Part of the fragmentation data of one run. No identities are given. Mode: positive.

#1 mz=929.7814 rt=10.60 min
| m/z | rel. int. |
|---|---|
| 45.0462 | 100 |
| 46.0385 | 12 |
| 93.1217 | 9 |
| 100.0900 | 10 |
| 109.0944 | 8 |
| 121.1051 | 17 |
| 121.1478 | 8 |
| 135.1165 | 11 |
| 161.1385 | 8 |
| 178.1581 | 9 |
| 237.1716 | 11 |
| 264.2414 | 31 |
| 416.7443 | 7 |
| 486.4240 | 7 |
| 545.9218 | 7 |
| 546.4863 | 10 |
| 554.5011 | 10 |
| 600.4964 | 10 |
| 602.5095 | 7 |
| 603.5181 | 25 |
| 604.5432 | 36 |
| 605.5451 | 18 |
| 627.5138 | 18 |
| 627.5744 | 15 |
| 628.5618 | 11 |
| 629.5479 | 15 |
| 630.5607 | 11 |
| 631.5226 | 15 |
| 632.5513 | 8 |
| 717.2169 | 7 |
| 725.1775 | 8 |
| 758.6567 | 7 |
| 772.9617 | 7 |
| 807.9833 | 10 |
| 826.6421 | 8 |
| 827.0385 | 7 |

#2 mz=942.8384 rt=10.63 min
| m/z | rel. int. |
|---|---|
| 59.0613 | 100 |
| 60.0797 | 38 |
| 164.2130 | 4 |
| 168.9905 | 5 |
| 197.8013 | 4 |
| 204.1835 | 8 |
| 206.1409 | 4 |
| 226.7439 | 4 |
| 237.0035 | 4 |
| 255.3125 | 4 |
| 350.6581 | 4 |
| 360.0134 | 4 |
| 432.3676 | 10 |
| 432.4264 | 6 |
| 441.9983 | 4 |
| 473.1910 | 4 |
| 517.2147 | 4 |
| 559.6168 | 4 |
| 608.6389 | 5 |
| 615.5596 | 4 |
| 622.5318 | 4 |
| 647.6470 | 4 |
| 662.4211 | 4 |
| 698.3008 | 4 |
| 749.6300 | 4 |
| 785.6753 | 4 |
| 809.4423 | 7 |
| 848.4485 | 6 |
| 857.8952 | 4 |

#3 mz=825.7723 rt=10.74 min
| m/z | rel. int. |
|---|---|
| 41.0399 | 4 |
| 57.0711 | 5 |
| 71.0870 | 7 |
| 85.1015 | 11 |
| 95.0910 | 3 |
| 96.0887 | 2 |
| 97.1045 | 3 |
| 98.1081 | 3 |
| 99.1159 | 3 |
| 109.0993 | 7 |
| 113.1301 | 3 |
| 140.1357 | 5 |
| 214.7477 | 5 |
| 239.2791 | 3 |
| 314.2779 | 5 |
| 331.8570 | 2 |
| 441.0445 | 2 |
| 453.7282 | 2 |
| 523.4971 | 2 |
| 551.5045 | 100 |
| 551.6525 | 4 |
| 551.7443 | 3 |
| 552.5084 | 85 |
| 552.6385 | 5 |
| 552.7148 | 2 |
| 552.9550 | 3 |
| 553.4904 | 7 |
| 555.3850 | 2 |
| 565.5089 | 3 |
| 579.5325 | 7 |
| 585.7731 | 2 |
| 592.7033 | 3 |
| 693.5570 | 2 |
| 723.9076 | 5 |
| 793.7803 | 2 |

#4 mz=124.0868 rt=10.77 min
| m/z | rel. int. |
|---|---|
| 42.0356 | 100 |
| 53.0369 | 80 |
| 70.8800 | 37 |
| 94.0611 | 46 |
| 94.0944 | 33 |

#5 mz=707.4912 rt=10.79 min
| m/z | rel. int. |
|---|---|
| 42.9882 | 6 |
| 45.0444 | 100 |
| 57.0716 | 15 |
| 100.9552 | 5 |
| 138.8329 | 5 |
| 144.8735 | 6 |
| 175.0985 | 7 |
| 199.0550 | 7 |
| 224.8446 | 5 |
| 275.9597 | 7 |
| 297.9169 | 5 |
| 354.6991 | 5 |
| 373.3095 | 13 |
| 373.3658 | 5 |
| 398.7560 | 5 |
| 419.1748 | 6 |
| 434.7341 | 5 |
| 466.9887 | 6 |
| 488.3287 | 6 |
| 498.5360 | 8 |
| 532.8763 | 6 |
| 551.3534 | 11 |
| 578.3596 | 9 |
| 582.1366 | 5 |
| 606.8401 | 6 |
| 615.5699 | 10 |
| 648.5826 | 5 |
| 663.4465 | 29 |
| 692.1365 | 5 |

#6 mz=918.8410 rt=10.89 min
| m/z | rel. int. |
|---|---|
| 58.9442 | 4 |
| 59.0625 | 100 |
| 60.0825 | 63 |
| 109.1094 | 10 |
| 109.1297 | 4 |
| 111.0604 | 4 |
| 165.0052 | 4 |
| 167.1661 | 4 |
| 186.1934 | 4 |
| 218.7799 | 4 |
| 256.9765 | 4 |
| 328.2996 | 5 |
| 370.6626 | 4 |
| 435.3817 | 4 |
| 436.4510 | 4 |
| 450.1908 | 9 |
| 492.0304 | 4 |
| 499.0500 | 4 |
| 507.3372 | 5 |
| 520.3942 | 9 |
| 521.2867 | 5 |
| 543.2262 | 5 |
| 543.7918 | 7 |
| 547.1187 | 4 |
| 572.7239 | 5 |
| 602.7161 | 4 |
| 623.4228 | 4 |
| 644.6658 | 5 |
| 653.1973 | 8 |
| 700.3518 | 4 |
| 723.8014 | 9 |
| 786.3029 | 6 |
| 816.0981 | 9 |

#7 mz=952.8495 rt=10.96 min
| m/z | rel. int. |
|---|---|
| 52.9309 | 16 |
| 81.0675 | 16 |
| 95.0868 | 14 |
| 111.0444 | 21 |
| 111.1117 | 36 |
| 117.0786 | 16 |
| 265.2593 | 28 |
| 269.2395 | 14 |
| 307.3696 | 14 |
| 349.2757 | 39 |
| 366.3730 | 14 |
| 367.2942 | 26 |
| 377.3158 | 28 |
| 398.9638 | 32 |
| 459.7311 | 15 |
| 474.3358 | 15 |
| 577.5253 | 14 |
| 602.5469 | 29 |
| 605.5382 | 62 |
| 629.5352 | 18 |
| 651.5524 | 100 |
| 652.5166 | 17 |
| 653.5979 | 14 |
| 657.6033 | 25 |
| 678.8727 | 15 |
| 679.5878 | 34 |
| 711.6071 | 16 |
| 714.3909 | 14 |
| 740.2651 | 17 |
| 779.2036 | 14 |
| 819.0142 | 15 |
| 876.1812 | 19 |
| 917.8146 | 64 |
| 935.7986 | 32 |
| 935.8668 | 15 |
| 948.5153 | 14 |

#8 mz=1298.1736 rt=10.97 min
| m/z | rel. int. |
|---|---|
| 295.8582 | 2 |
| 479.1948 | 2 |
| 647.5646 | 14 |
| 648.5551 | 3 |
| 673.5933 | 100 |
| 673.7883 | 2 |
| 674.5831 | 10 |
| 694.0560 | 4 |
| 771.1854 | 3 |
| 1014.2828 | 2 |

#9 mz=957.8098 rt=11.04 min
| m/z | rel. int. |
|---|---|
| 136.9713 | 4 |
| 163.1352 | 4 |
| 183.1798 | 4 |
| 208.2133 | 9 |
| 224.1560 | 4 |
| 238.2156 | 4 |
| 254.1843 | 4 |
| 264.2284 | 10 |
| 265.0376 | 4 |
| 271.7020 | 4 |
| 274.8397 | 10 |
| 353.4057 | 4 |
| 359.3694 | 4 |
| 391.0726 | 4 |
| 402.9528 | 4 |
| 408.4024 | 4 |
| 491.7671 | 7 |
| 504.2463 | 4 |
| 533.5392 | 4 |
| 579.5073 | 4 |
| 653.5441 | 10 |
| 653.8591 | 4 |
| 654.5646 | 8 |
| 654.6373 | 4 |
| 657.5527 | 5 |
| 666.3439 | 4 |
| 676.7636 | 4 |
| 687.1282 | 4 |
| 757.3594 | 4 |
| 787.6913 | 4 |
| 794.2823 | 4 |
| 815.8764 | 6 |
| 881.5198 | 5 |
| 940.8511 | 6 |
| 941.3606 | 4 |
| 957.8074 | 100 |

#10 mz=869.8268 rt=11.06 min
| m/z | rel. int. |
|---|---|
| 52.9816 | 2 |
| 55.0537 | 5 |
| 62.0534 | 3 |
| 71.0901 | 6 |
| 76.8983 | 2 |
| 97.0987 | 3 |
| 208.7620 | 4 |
| 244.2973 | 4 |
| 292.1845 | 2 |
| 304.9576 | 3 |
| 349.9052 | 3 |
| 379.0584 | 3 |
| 436.3045 | 3 |
| 563.9597 | 3 |
| 581.5443 | 3 |
| 581.5971 | 4 |
| 582.5475 | 100 |
| 582.6719 | 8 |
| 582.7601 | 5 |
| 582.8714 | 3 |
| 583.0961 | 2 |
| 583.5534 | 23 |
| 583.6447 | 4 |
| 584.2556 | 3 |
| 584.5620 | 23 |
| 584.6487 | 4 |
| 592.7031 | 3 |
| 595.4637 | 3 |
| 596.7261 | 5 |
| 596.8180 | 3 |
| 619.4417 | 3 |
| 630.3398 | 3 |
| 641.7823 | 4 |
| 751.3171 | 2 |
| 781.8320 | 4 |
| 829.3698 | 3 |

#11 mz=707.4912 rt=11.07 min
| m/z | rel. int. |
|---|---|
| 45.0450 | 100 |
| 103.9045 | 5 |
| 112.0869 | 4 |
| 125.9690 | 5 |
| 160.0050 | 5 |
| 178.1383 | 4 |
| 201.9224 | 13 |
| 206.2375 | 6 |
| 256.9517 | 4 |
| 278.0636 | 4 |
| 285.1288 | 4 |
| 291.9194 | 4 |
| 355.0059 | 4 |
| 360.8087 | 4 |
| 387.9562 | 5 |
| 421.0234 | 4 |
| 473.2032 | 4 |
| 505.0597 | 4 |
| 532.2270 | 4 |
| 543.6708 | 4 |
| 551.3466 | 10 |
| 580.9870 | 4 |
| 581.4995 | 14 |
| 604.9740 | 4 |
| 607.4016 | 16 |
| 616.4700 | 4 |
| 627.7898 | 6 |
| 648.8315 | 4 |
| 663.4273 | 6 |
| 695.4805 | 4 |

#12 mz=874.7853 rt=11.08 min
| m/z | rel. int. |
|---|---|
| 97.0993 | 5 |
| 149.1319 | 3 |
| 169.0803 | 2 |
| 187.1896 | 2 |
| 230.0508 | 2 |
| 237.0732 | 2 |
| 237.9723 | 4 |
| 319.2648 | 3 |
| 339.2732 | 10 |
| 347.7500 | 3 |
| 373.9085 | 2 |
| 568.0587 | 2 |
| 573.4601 | 2 |
| 575.4916 | 19 |
| 575.5905 | 2 |
| 577.5230 | 19 |
| 577.5992 | 2 |
| 578.9209 | 2 |
| 582.5464 | 8 |
| 585.2724 | 2 |
| 591.7519 | 3 |
| 601.0519 | 2 |
| 601.5140 | 10 |
| 601.5767 | 6 |
| 604.5305 | 4 |
| 604.9590 | 2 |
| 605.5377 | 3 |
| 664.0475 | 2 |
| 668.5697 | 2 |
| 772.4188 | 2 |
| 808.4937 | 2 |
| 822.5940 | 2 |
| 832.8294 | 2 |
| 846.2278 | 2 |
| 849.9905 | 2 |
| 874.7889 | 100 |

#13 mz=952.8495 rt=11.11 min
| m/z | rel. int. |
|---|---|
| 43.0563 | 9 |
| 71.0876 | 10 |
| 111.0432 | 11 |
| 168.9757 | 10 |
| 187.2217 | 10 |
| 255.8637 | 9 |
| 286.8294 | 8 |
| 320.2415 | 8 |
| 349.2847 | 11 |
| 395.3110 | 49 |
| 395.4030 | 24 |
| 425.9857 | 8 |
| 446.2354 | 9 |
| 508.2695 | 12 |
| 509.2451 | 9 |
| 559.1964 | 9 |
| 616.8149 | 9 |
| 629.6478 | 17 |
| 647.6606 | 17 |
| 651.5513 | 100 |
| 651.6483 | 14 |
| 653.0677 | 11 |
| 679.5856 | 28 |
| 740.7448 | 12 |
| 743.9217 | 8 |
| 783.1738 | 13 |
| 846.5296 | 13 |
| 862.1616 | 9 |
| 862.8685 | 9 |
| 880.6216 | 9 |
| 911.2438 | 12 |
| 917.8102 | 38 |
| 918.0004 | 9 |
| 935.7700 | 20 |
| 940.2730 | 9 |
| 949.9854 | 13 |

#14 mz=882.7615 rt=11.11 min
| m/z | rel. int. |
|---|---|
| 68.0550 | 4 |
| 111.9232 | 4 |
| 114.9270 | 4 |
| 116.8437 | 7 |
| 149.8806 | 4 |
| 176.1817 | 4 |
| 239.2207 | 19 |
| 255.8545 | 4 |
| 296.1258 | 4 |
| 315.3265 | 6 |
| 329.8824 | 4 |
| 335.9937 | 4 |
| 351.8116 | 5 |
| 380.8394 | 4 |
| 470.4467 | 4 |
| 507.3738 | 4 |
| 557.3777 | 4 |
| 578.9797 | 8 |
| 599.5104 | 11 |
| 600.5396 | 5 |
| 678.2460 | 4 |
| 735.9348 | 5 |
| 760.8585 | 4 |
| 765.4117 | 7 |
| 801.0176 | 4 |
| 841.6400 | 5 |
| 882.7590 | 100 |

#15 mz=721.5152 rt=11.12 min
| m/z | rel. int. |
|---|---|
| 59.0624 | 100 |
| 61.9177 | 7 |
| 93.0729 | 9 |
| 117.9889 | 7 |
| 145.1785 | 10 |
| 165.0858 | 7 |
| 306.8872 | 8 |
| 318.0894 | 11 |
| 346.7862 | 8 |
| 351.8050 | 9 |
| 397.3053 | 10 |
| 417.4487 | 7 |
| 428.1016 | 7 |
| 430.0887 | 10 |
| 443.5425 | 15 |
| 492.9736 | 8 |
| 496.7947 | 9 |
| 501.4139 | 10 |
| 542.9753 | 9 |
| 543.8190 | 7 |
| 565.5050 | 9 |
| 575.8489 | 8 |
| 625.4614 | 9 |
| 627.1288 | 10 |
| 637.3977 | 8 |
| 662.7435 | 9 |
| 672.4418 | 16 |
| 716.8500 | 7 |

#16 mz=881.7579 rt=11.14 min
| m/z | rel. int. |
|---|---|
| 45.0449 | 21 |
| 45.0612 | 7 |
| 83.9794 | 3 |
| 96.9688 | 3 |
| 125.0727 | 5 |
| 141.1641 | 8 |
| 151.0504 | 3 |
| 220.7805 | 3 |
| 225.0178 | 3 |
| 301.0381 | 4 |
| 312.7567 | 3 |
| 313.2280 | 3 |
| 318.0857 | 3 |
| 339.9696 | 9 |
| 421.0350 | 3 |
| 459.0661 | 4 |
| 479.3330 | 4 |
| 499.0320 | 3 |
| 547.8485 | 3 |
| 549.5673 | 5 |
| 561.3051 | 16 |
| 576.7443 | 4 |
| 577.5342 | 5 |
| 627.6147 | 4 |
| 732.4198 | 4 |
| 768.9277 | 3 |
| 795.8384 | 3 |
| 859.9512 | 9 |
| 860.0293 | 3 |
| 881.7638 | 100 |

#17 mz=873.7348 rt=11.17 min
| m/z | rel. int. |
|---|---|
| 58.9173 | 11 |
| 166.9205 | 8 |
| 215.8578 | 8 |
| 222.7734 | 9 |
| 239.2325 | 15 |
| 253.1961 | 10 |
| 275.8647 | 8 |
| 292.8425 | 11 |
| 311.7055 | 8 |
| 322.8884 | 8 |
| 347.4166 | 9 |
| 386.0387 | 9 |
| 408.7144 | 8 |
| 414.9515 | 10 |
| 428.6957 | 8 |
| 466.9759 | 9 |
| 475.9183 | 20 |
| 506.1440 | 9 |
| 519.5025 | 8 |
| 573.4668 | 36 |
| 575.0585 | 16 |
| 575.4999 | 25 |
| 575.6127 | 14 |
| 576.5501 | 14 |
| 577.5015 | 19 |
| 577.5447 | 14 |
| 601.5410 | 13 |
| 601.5863 | 10 |
| 607.1933 | 9 |
| 647.1931 | 9 |
| 685.2623 | 9 |
| 688.1770 | 9 |
| 753.1918 | 9 |
| 813.3105 | 9 |
| 813.6622 | 9 |
| 873.7274 | 100 |

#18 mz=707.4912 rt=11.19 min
| m/z | rel. int. |
|---|---|
| 45.0463 | 100 |
| 85.9918 | 5 |
| 105.9626 | 7 |
| 124.1312 | 4 |
| 147.9330 | 10 |
| 224.1561 | 10 |
| 274.1418 | 5 |
| 285.9339 | 16 |
| 310.1652 | 5 |
| 366.9340 | 5 |
| 419.0342 | 5 |
| 425.9647 | 4 |
| 445.3742 | 4 |
| 473.3043 | 4 |
| 528.8966 | 4 |
| 546.7065 | 6 |
| 571.2149 | 5 |
| 577.9042 | 5 |
| 590.5936 | 8 |
| 607.3659 | 11 |
| 613.8225 | 5 |
| 616.9183 | 10 |
| 631.0572 | 12 |
| 663.4865 | 7 |

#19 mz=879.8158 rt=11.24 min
| m/z | rel. int. |
|---|---|
| 57.0715 | 4 |
| 69.0686 | 17 |
| 71.0901 | 6 |
| 81.0677 | 10 |
| 83.0828 | 4 |
| 95.0871 | 8 |
| 109.0301 | 6 |
| 179.1817 | 11 |
| 265.2528 | 5 |
| 267.2618 | 8 |
| 267.8725 | 4 |
| 285.2366 | 4 |
| 293.1871 | 4 |
| 413.4674 | 4 |
| 550.4688 | 5 |
| 551.5094 | 18 |
| 552.4800 | 10 |
| 559.6299 | 4 |
| 564.4828 | 4 |
| 573.7939 | 4 |
| 577.5197 | 59 |
| 578.5203 | 48 |
| 579.5345 | 100 |
| 580.2775 | 4 |
| 580.5298 | 33 |
| 580.7948 | 5 |
| 598.8458 | 5 |
| 605.5499 | 84 |
| 605.7065 | 4 |
| 606.5584 | 77 |
| 606.7415 | 4 |
| 609.3748 | 4 |
| 660.8036 | 4 |
| 760.7428 | 4 |
| 873.8528 | 4 |
| 879.8121 | 22 |

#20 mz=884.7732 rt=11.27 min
| m/z | rel. int. |
|---|---|
| 57.0676 | 5 |
| 57.0841 | 3 |
| 57.8989 | 2 |
| 93.8831 | 2 |
| 407.4627 | 2 |
| 453.2578 | 5 |
| 528.2979 | 3 |
| 555.0732 | 2 |
| 571.5995 | 2 |
| 571.8987 | 2 |
| 587.8768 | 2 |
| 599.4951 | 7 |
| 602.5447 | 4 |
| 605.5389 | 5 |
| 605.6025 | 2 |
| 612.3993 | 2 |
| 628.5236 | 3 |
| 638.5137 | 2 |
| 656.7612 | 8 |
| 668.6000 | 2 |
| 712.4555 | 2 |
| 722.9979 | 3 |
| 753.1299 | 2 |
| 779.1373 | 3 |
| 788.6779 | 3 |
| 794.3635 | 2 |
| 826.9887 | 2 |
| 837.5442 | 2 |
| 883.1128 | 2 |
| 884.7760 | 100 |

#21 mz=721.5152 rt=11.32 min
| m/z | rel. int. |
|---|---|
| 59.0598 | 100 |
| 87.0497 | 4 |
| 149.1356 | 5 |
| 175.8859 | 8 |
| 176.8149 | 5 |
| 197.9212 | 5 |
| 221.0281 | 5 |
| 274.7402 | 6 |
| 296.7666 | 5 |
| 299.3066 | 11 |
| 308.1758 | 6 |
| 314.8363 | 5 |
| 326.1681 | 5 |
| 335.9712 | 5 |
| 359.9543 | 8 |
| 360.3497 | 7 |
| 362.7986 | 5 |
| 373.0322 | 5 |
| 397.2762 | 36 |
| 397.3680 | 10 |
| 398.2982 | 9 |
| 413.9344 | 6 |
| 472.9879 | 5 |
| 495.2196 | 5 |
| 502.0560 | 5 |
| 582.0115 | 5 |
| 663.4641 | 18 |
| 663.5233 | 10 |
| 672.3178 | 5 |
| 707.9294 | 5 |

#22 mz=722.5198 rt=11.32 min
| m/z | rel. int. |
|---|---|
| 42.0368 | 10 |
| 59.0631 | 100 |
| 60.0654 | 17 |
| 60.0849 | 20 |
| 76.9755 | 12 |
| 89.0628 | 12 |
| 93.0169 | 6 |
| 133.0972 | 16 |
| 137.9073 | 6 |
| 176.0059 | 7 |
| 201.9456 | 6 |
| 202.1824 | 8 |
| 267.9186 | 6 |
| 318.7197 | 7 |
| 332.3592 | 6 |
| 397.2805 | 21 |
| 416.1839 | 9 |
| 458.3892 | 6 |
| 487.0703 | 13 |
| 495.2414 | 35 |
| 521.1798 | 6 |
| 539.7666 | 12 |
| 552.8559 | 6 |
| 554.5322 | 6 |
| 594.1718 | 6 |
| 607.3896 | 27 |
| 616.5568 | 7 |
| 633.5014 | 6 |
| 647.8510 | 6 |
| 663.4454 | 8 |
| 690.1579 | 6 |
| 713.3470 | 6 |
| 722.5203 | 7 |

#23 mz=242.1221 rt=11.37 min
| m/z | rel. int. |
|---|---|
| 67.0426 | 24 |
| 78.0397 | 29 |
| 82.0731 | 13 |
| 89.0167 | 11 |
| 91.0446 | 32 |
| 93.0615 | 30 |
| 104.9407 | 10 |
| 106.0683 | 100 |
| 126.8788 | 14 |
| 148.0287 | 39 |
| 148.0923 | 10 |
| 158.0684 | 30 |
| 198.1921 | 14 |

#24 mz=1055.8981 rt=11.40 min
| m/z | rel. int. |
|---|---|
| 44.0343 | 14 |
| 151.1441 | 25 |
| 151.1749 | 11 |
| 190.0379 | 7 |
| 241.9436 | 13 |
| 250.7441 | 8 |
| 284.9839 | 8 |
| 349.2184 | 9 |
| 349.2649 | 8 |
| 380.4044 | 25 |
| 393.1899 | 30 |
| 405.2835 | 11 |
| 421.2110 | 10 |
| 421.2595 | 10 |
| 431.2542 | 26 |
| 461.3389 | 12 |
| 461.4282 | 7 |
| 463.3347 | 7 |
| 477.2564 | 50 |
| 478.1241 | 12 |
| 533.3405 | 24 |
| 701.5365 | 21 |
| 701.5835 | 13 |
| 728.2598 | 10 |
| 757.6136 | 100 |
| 757.7535 | 8 |
| 759.8918 | 11 |
| 764.4928 | 8 |
| 785.6019 | 67 |
| 785.7576 | 9 |
| 787.9985 | 9 |
| 801.3739 | 18 |
| 821.5586 | 18 |
| 908.6267 | 17 |
| 958.3898 | 9 |
| 995.7729 | 8 |

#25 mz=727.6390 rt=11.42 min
| m/z | rel. int. |
|---|---|
| 104.0946 | 27 |
| 131.1654 | 19 |
| 147.1130 | 100 |
| 154.8552 | 26 |
| 161.1303 | 19 |
| 182.1406 | 18 |
| 189.1115 | 32 |
| 202.1826 | 23 |
| 233.0754 | 19 |
| 246.7316 | 17 |
| 329.7995 | 18 |
| 354.3031 | 27 |
| 359.2920 | 24 |
| 359.3221 | 26 |
| 361.2970 | 60 |
| 392.9121 | 17 |
| 425.0995 | 35 |
| 498.8059 | 16 |
| 501.8252 | 16 |
| 517.2802 | 21 |
| 558.5529 | 17 |
| 563.9433 | 92 |
| 572.1468 | 19 |
| 587.8063 | 19 |
| 606.8690 | 18 |
| 612.4745 | 19 |
| 650.9700 | 16 |
| 686.4247 | 35 |
| 715.3452 | 16 |

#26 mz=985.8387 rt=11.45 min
| m/z | rel. int. |
|---|---|
| 78.0759 | 8 |
| 130.0360 | 12 |
| 133.8789 | 10 |
| 178.0698 | 12 |
| 230.8272 | 8 |
| 251.1591 | 9 |
| 255.1839 | 9 |
| 258.8800 | 9 |
| 269.8498 | 8 |
| 277.2410 | 12 |
| 295.7154 | 9 |
| 299.2274 | 8 |
| 394.3407 | 8 |
| 402.9304 | 8 |
| 421.4953 | 8 |
| 466.3068 | 10 |
| 485.7050 | 33 |
| 486.8453 | 12 |
| 497.3830 | 10 |
| 506.3260 | 8 |
| 567.0471 | 10 |
| 568.6202 | 8 |
| 584.8846 | 9 |
| 640.9117 | 9 |
| 679.2467 | 9 |
| 685.6697 | 10 |
| 695.9052 | 12 |
| 736.9817 | 8 |
| 803.5030 | 19 |
| 829.5688 | 8 |
| 894.8940 | 8 |
| 901.8701 | 8 |
| 903.1815 | 8 |
| 923.4934 | 16 |
| 937.3676 | 8 |
| 985.8484 | 100 |

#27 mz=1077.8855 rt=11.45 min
| m/z | rel. int. |
|---|---|
| 40.9492 | 13 |
| 65.9448 | 12 |
| 70.8996 | 13 |
| 148.0667 | 12 |
| 149.9295 | 13 |
| 180.8860 | 14 |
| 308.3177 | 13 |
| 324.0970 | 13 |
| 334.8352 | 16 |
| 352.1068 | 13 |
| 366.4390 | 12 |
| 455.0504 | 11 |
| 473.3323 | 18 |
| 518.4437 | 15 |
| 550.0905 | 23 |
| 575.4900 | 15 |
| 579.6224 | 35 |
| 583.7737 | 13 |
| 610.2818 | 11 |
| 656.6098 | 15 |
| 669.8043 | 13 |
| 677.2378 | 23 |
| 690.4157 | 12 |
| 708.8292 | 12 |
| 725.8437 | 12 |
| 847.2482 | 21 |
| 848.8372 | 14 |
| 863.7122 | 37 |
| 866.4997 | 12 |
| 894.2618 | 13 |
| 992.2437 | 17 |
| 1004.6182 | 22 |
| 1014.8539 | 14 |
| 1016.8734 | 12 |
| 1043.5475 | 16 |
| 1077.8850 | 100 |

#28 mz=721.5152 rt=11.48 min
| m/z | rel. int. |
|---|---|
| 51.9085 | 4 |
| 59.0614 | 100 |
| 59.0850 | 17 |
| 60.0618 | 11 |
| 83.0867 | 8 |
| 83.1084 | 8 |
| 128.9510 | 13 |
| 165.9056 | 5 |
| 170.0895 | 5 |
| 214.9325 | 4 |
| 226.2421 | 5 |
| 281.1194 | 4 |
| 288.2231 | 5 |
| 335.8470 | 4 |
| 389.9041 | 4 |
| 397.7218 | 6 |
| 418.1639 | 4 |
| 432.1509 | 4 |
| 470.1716 | 4 |
| 534.6282 | 4 |
| 551.3312 | 6 |
| 558.2307 | 5 |
| 569.5384 | 4 |
| 604.4791 | 4 |
| 641.5361 | 4 |
| 686.1378 | 18 |
| 693.5433 | 5 |
| 705.6050 | 7 |
| 709.6541 | 4 |

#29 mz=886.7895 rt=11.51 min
| m/z | rel. int. |
|---|---|
| 97.1017 | 6 |
| 130.9614 | 4 |
| 189.8880 | 4 |
| 203.7797 | 3 |
| 215.7650 | 3 |
| 225.9311 | 3 |
| 227.9126 | 3 |
| 234.2803 | 6 |
| 273.9602 | 4 |
| 275.2642 | 4 |
| 280.2557 | 6 |
| 301.7271 | 3 |
| 317.9116 | 4 |
| 325.2142 | 3 |
| 435.9571 | 5 |
| 441.8771 | 4 |
| 469.2256 | 3 |
| 495.2581 | 4 |
| 523.5431 | 3 |
| 577.8759 | 3 |
| 579.5338 | 8 |
| 580.6060 | 3 |
| 585.7289 | 3 |
| 601.5034 | 5 |
| 601.5827 | 4 |
| 602.5029 | 4 |
| 604.5218 | 4 |
| 607.5663 | 5 |
| 607.6262 | 4 |
| 608.5786 | 7 |
| 655.5853 | 7 |
| 732.8387 | 3 |
| 741.7600 | 3 |
| 751.2704 | 4 |
| 807.4982 | 3 |
| 886.7908 | 100 |

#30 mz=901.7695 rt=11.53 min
| m/z | rel. int. |
|---|---|
| 74.0632 | 22 |
| 88.0550 | 11 |
| 109.0960 | 26 |
| 133.0988 | 56 |
| 162.1980 | 11 |
| 162.9964 | 11 |
| 186.9938 | 11 |
| 204.8578 | 12 |
| 256.7853 | 11 |
| 305.8098 | 14 |
| 326.8087 | 11 |
| 371.9269 | 11 |
| 403.4615 | 26 |
| 406.7910 | 11 |
| 431.2807 | 11 |
| 444.7443 | 10 |
| 531.5522 | 11 |
| 547.1594 | 10 |
| 598.3899 | 12 |
| 601.5079 | 100 |
| 602.5267 | 42 |
| 602.6031 | 13 |
| 603.5366 | 32 |
| 608.1011 | 14 |
| 627.4995 | 14 |
| 631.2337 | 11 |
| 711.6870 | 29 |
| 742.5123 | 18 |
| 751.0436 | 18 |
| 784.5196 | 12 |
| 829.2981 | 25 |
| 863.9828 | 13 |
| 866.2971 | 11 |
| 867.0778 | 31 |
| 873.5480 | 11 |
| 892.9109 | 17 |

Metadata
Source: Rattus norvegicus
Method: lipidomics CSH MS/MS positive
Treatment: whole grain + resistant starch
Material: plasma
Group: pooled sample per diet group
Title: Metabolomics Workbench ST000343 - GNPS - Modification of metabolites by gut microbiota in response to diet
